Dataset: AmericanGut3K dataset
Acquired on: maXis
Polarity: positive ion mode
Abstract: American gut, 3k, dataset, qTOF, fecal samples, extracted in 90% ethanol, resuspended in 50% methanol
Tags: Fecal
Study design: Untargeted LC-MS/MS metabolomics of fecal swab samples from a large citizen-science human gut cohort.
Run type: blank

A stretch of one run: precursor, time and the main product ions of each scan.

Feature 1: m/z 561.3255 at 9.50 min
strong (>30%): 282.279 310.309 559.380 561.325
medium (5-30%): 139.124 184.069 234.182 284.265 299.305 457.271 467.267 515.500 522.984 559.311 559.524
weak (<5%): 87.042 151.116 204.123 209.195 220.144 221.135 237.174 272.231 281.263 283.260 480.670 494.001 516.320

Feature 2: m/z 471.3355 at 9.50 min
strong (>30%): 471.330
medium (5-30%): 123.119 124.084 185.970 226.253 369.227 408.234 409.175 425.250 429.283 452.402 453.353 468.224 468.460 468.528 469.355 469.393 469.450

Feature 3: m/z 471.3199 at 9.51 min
strong (>30%): 135.117 140.078 147.112 189.170 194.124 218.935 239.114 282.809 283.167 300.235 317.150 329.291 381.295 456.426 468.269 468.309 468.335

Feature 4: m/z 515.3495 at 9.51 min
strong (>30%): 515.356
medium (5-30%): 186.951 256.262 396.101 476.891
weak (<5%): 124.938 137.076 174.052 182.072 251.124 267.086 289.136 327.199 355.194 431.334 495.376 512.412 512.506 513.393

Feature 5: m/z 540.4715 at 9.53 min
strong (>30%): 282.276 537.534
medium (5-30%): 103.077 119.087 142.026 148.119 156.088 165.066 171.135 190.016 199.146 204.985 211.147 226.044 230.196 256.259 281.293 283.279 284.218 285.003 285.300 299.298 300.309 390.291 393.116 454.820 495.841 502.519 513.555 519.526 537.261 537.581 538.446 538.527 538.585 538.898

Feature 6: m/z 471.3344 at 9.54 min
strong (>30%): 471.331
medium (5-30%): 138.053 221.881 259.203 457.328 469.236
weak (<5%): 83.051 132.101 149.133 151.195 300.987 303.108 436.223 438.402 466.701 468.441 469.170 469.287 469.322 469.435

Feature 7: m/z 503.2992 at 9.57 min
strong (>30%): 457.274 501.342
medium (5-30%): 106.069 165.108 166.085 177.118 179.104 193.087 257.196 291.284 334.020 386.975 395.184 413.281 441.174 500.509 501.492

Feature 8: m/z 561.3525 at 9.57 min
strong (>30%): 559.377
medium (5-30%): 261.173 282.282 283.262 310.309 311.314 340.973 370.223 515.323 541.566 559.315 559.526
weak (<5%): 87.043 89.060 115.075 117.086 183.065 229.029 280.265 281.297 309.321 311.265 335.221 347.351 393.234 413.307 414.968 445.203 455.173 516.315 558.543 559.194 559.260

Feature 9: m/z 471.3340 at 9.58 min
strong (>30%): 471.330
medium (5-30%): 142.078 183.122 468.339
weak (<5%): 89.061 178.098 218.116 289.883 354.270 359.191 416.226 423.353 468.457 468.531 469.289

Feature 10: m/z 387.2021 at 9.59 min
strong (>30%): 341.195 385.253
medium (5-30%): 80.947 150.975 155.109 228.219 245.084 282.831 296.336 304.313 331.229 339.324 346.169 357.032 371.222

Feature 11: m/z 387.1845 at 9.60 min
strong (>30%): 341.199 385.221 385.256
medium (5-30%): 183.097 221.143 322.325 339.341 342.192 359.207

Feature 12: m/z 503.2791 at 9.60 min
strong (>30%): 503.282
medium (5-30%): 135.077 168.075 311.295 336.997 411.284 457.277 458.267 483.482 500.275 500.347 501.301 501.344 501.393 501.518
weak (<5%): 173.129 283.221 292.281 349.274 439.859 455.060 490.431
